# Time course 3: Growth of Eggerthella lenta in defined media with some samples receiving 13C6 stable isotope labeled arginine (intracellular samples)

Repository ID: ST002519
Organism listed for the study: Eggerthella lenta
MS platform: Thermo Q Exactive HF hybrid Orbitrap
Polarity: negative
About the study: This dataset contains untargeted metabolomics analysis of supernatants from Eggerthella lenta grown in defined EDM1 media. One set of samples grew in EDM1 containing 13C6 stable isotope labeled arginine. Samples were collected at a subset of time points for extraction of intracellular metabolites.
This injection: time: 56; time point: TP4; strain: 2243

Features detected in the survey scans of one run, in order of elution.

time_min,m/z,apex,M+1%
1.90,146.9453,1.3e4,-
1.91,211.0283,5.6e4,-
1.91,113.0245,3.8e4,-
1.91,128.8781,1.9e4,-
1.91,158.8468,1.4e4,-
1.91,187.9104,1.3e4,-
1.91,390.0684,1.3e4,-
1.91,207.0123,1.3e4,-
1.92,244.1377,1.3e5,16
1.92,145.0507,6.6e4,-
1.92,112.9807,1.5e4,-
1.96,191.8552,1.3e5,-
1.96,259.8163,4.4e4,-
1.96,217.1082,4.0e4,-
1.96,212.1351,1.5e4,-
1.96,169.0176,1.4e4,-
1.96,111.9752,1.3e4,-
1.96,248.8873,1.3e4,-
1.96,102.9336,1.3e4,-
1.96,299.8666,1.3e4,-
1.96,127.0149,1.2e4,-
1.97,297.9093,2.6e4,-
1.97,256.9063,2.4e4,-
1.97,146.9414,1.9e4,-
1.99,212.0200,2.7e4,-
1.99,263.8676,1.5e4,-
2.00,103.9202,7.5e4,-
2.01,366.8576,8.8e4,-
2.01,201.0770,2.3e4,-
2.01,292.8702,2.1e4,-
2.01,110.9967,2.1e4,-
2.01,263.8897,2.1e4,-
2.01,223.9117,1.9e4,-
2.02,290.8864,4.0e4,-
2.02,217.8778,3.7e4,-
2.02,216.9352,2.0e4,-
2.03,186.8977,1.1e5,-
2.03,195.9535,9.2e4,-
2.03,383.8478,7.5e4,-
2.03,284.8382,5.8e4,-
2.03,243.8848,3.8e4,-
2.03,101.0609,2.5e4,-
2.03,223.8724,1.8e4,-
2.03,370.8523,1.6e4,-
2.03,355.8207,1.6e4,-
2.03,211.9275,1.5e4,-
2.05,292.8964,1.6e5,-
2.05,170.8841,1.4e5,-
2.05,130.0510,1.2e5,-
2.05,249.8489,1.2e5,-
2.05,243.9676,6.7e4,-
2.05,224.8271,6.2e4,-
2.05,241.9221,6.0e4,-
2.05,222.8302,5.9e4,-
2.05,222.9136,5.7e4,-
2.05,209.9189,5.2e4,-
2.05,204.9321,4.9e4,-
2.05,202.9290,4.8e4,-
2.05,205.9234,4.7e4,-
2.05,159.8868,4.6e4,-
2.05,124.8912,4.5e4,-
2.05,216.8833,4.4e4,-
2.05,246.8644,3.8e4,-
2.05,246.9276,3.8e4,-
2.05,244.9038,3.0e4,-
2.05,245.9639,3.0e4,-
2.05,101.9250,2.9e4,-
2.05,244.9752,2.7e4,-
2.05,211.9148,2.3e4,-
2.05,136.8917,2.3e4,-
2.05,372.8397,2.3e4,-
2.05,355.8508,2.1e4,-
2.05,250.9199,2.0e4,-
2.05,218.8816,1.9e4,-
2.05,373.8086,1.4e4,-
2.06,163.9288,1.8e5,-
2.06,63.9926,9.5e4,-
2.06,232.8591,4.6e4,-
2.06,163.9136,2.9e4,-
2.06,206.9218,2.4e4,-
2.06,147.9179,2.3e4,-
2.06,288.9126,2.3e4,-
2.06,387.8432,1.3e4,-
2.07,161.9137,1.5e5,-
2.07,162.9400,9.8e4,-
2.07,249.8921,8.6e4,-
2.07,251.8460,6.6e4,-
2.07,231.9430,6.1e4,-
2.07,228.9045,6.0e4,-
2.07,62.9853,4.9e4,-
2.07,385.8482,4.8e4,-
2.07,319.8891,4.7e4,-
2.07,158.0282,4.4e4,-
2.07,214.9354,4.2e4,-
2.07,333.8998,3.4e4,-
2.07,365.8494,3.1e4,-
2.07,89.9257,1.9e4,-
2.07,188.9041,1.5e4,-
2.07,220.9268,1.5e4,-
2.07,60.7252,1.5e4,-
2.08,193.9108,1.8e5,-
2.08,286.8971,9.4e4,-
2.08,269.9069,8.9e4,-
2.08,252.9163,8.5e4,-
2.08,180.9191,7.2e4,-
2.08,316.9095,7.1e4,-
2.08,303.8871,6.1e4,-
2.08,60.9752,5.6e4,-
2.08,273.8838,5.3e4,-
2.08,129.9758,5.2e4,-
2.08,379.8659,5.0e4,-
2.08,60.9762,4.7e4,-
2.08,382.8395,4.7e4,-
2.08,278.8649,3.8e4,-
2.08,88.0405,3.0e4,-
2.08,186.9057,3.0e4,-
2.08,368.8579,2.7e4,-
2.08,234.8561,2.7e4,-
2.08,61.4742,2.3e4,-
2.08,61.4750,2.2e4,-
2.08,261.8752,2.2e4,-
2.08,211.9216,1.8e4,-
2.08,316.9200,1.7e4,-
2.08,118.0298,1.6e4,-
2.09,265.9121,9.7e4,-
2.09,259.8776,7.8e4,-
2.09,90.9875,5.5e4,-
2.09,182.9194,4.1e4,-
2.09,218.0492,3.5e4,-
2.09,124.9840,3.3e4,-
2.09,194.9058,2.8e4,-
2.09,250.8924,2.6e4,-
2.09,253.8432,2.3e4,-
2.09,162.9140,2.2e4,-
2.09,358.8265,2.2e4,-
2.09,112.9827,2.2e4,-
2.09,135.9187,1.9e4,-
2.10,241.8878,1.4e5,-
2.10,276.8680,1.1e5,-
2.10,241.8803,7.4e4,-
2.10,180.0337,5.9e4,-
2.10,248.8939,5.5e4,-
2.10,243.9720,5.3e4,-
2.10,241.8761,4.4e4,-
2.10,315.9305,3.5e4,-
2.10,195.9574,2.9e4,-
2.10,233.8785,2.9e4,-
2.10,195.8575,2.7e4,-
2.10,245.8262,1.9e4,-
2.10,307.8652,1.8e4,-
2.10,199.9020,1.7e4,-
2.11,309.8603,1.7e5,-
2.11,249.9220,6.7e4,-
2.11,311.8573,6.1e4,-
2.11,134.8946,5.2e4,-
2.11,101.9338,4.0e4,-
2.11,242.8873,3.9e4,-
2.11,104.9281,3.6e4,-
2.11,237.8862,3.6e4,-
2.11,61.9912,3.4e4,-
2.11,165.0405,3.3e4,-
2.11,178.9160,3.2e4,-
2.11,204.0667,3.2e4,-
2.11,61.9915,3.0e4,-
2.11,221.8745,2.7e4,-
2.11,184.9148,2.4e4,-
2.11,165.9293,2.1e4,-
2.11,213.0734,1.6e4,-
2.11,163.9083,1.5e4,-
2.12,226.9091,1.3e5,-
2.12,282.8411,6.6e4,-
2.12,341.8363,5.4e4,-
2.12,367.8579,2.2e4,-
2.12,216.8178,2.2e4,-
2.12,185.0279,2.1e4,-
2.12,343.8372,2.0e4,-
2.12,355.8211,1.8e4,-
2.14,241.8258,1.0e5,-
2.14,129.0194,4.4e4,-
2.14,370.8394,4.4e4,-
2.14,166.8917,4.2e4,-
2.14,212.0634,1.7e4,-
2.14,145.0699,1.6e4,-
2.15,122.8941,1.3e5,-
2.15,213.8836,5.7e4,-
2.15,294.8966,3.0e4,-
2.15,212.1322,2.7e4,-
2.15,356.8292,2.6e4,-
2.15,292.8703,2.0e4,-
2.15,314.8178,1.7e4,-
2.15,223.9121,1.6e4,-
2.15,218.8814,1.5e4,-
2.15,216.8209,1.3e4,-
2.16,353.8492,3.9e4,-
2.16,324.8462,3.5e4,-
2.16,199.8051,2.5e4,-
2.16,256.8933,1.9e4,-
2.16,219.9301,1.8e4,-
2.16,187.9290,1.4e4,-
2.16,364.8625,1.4e4,-
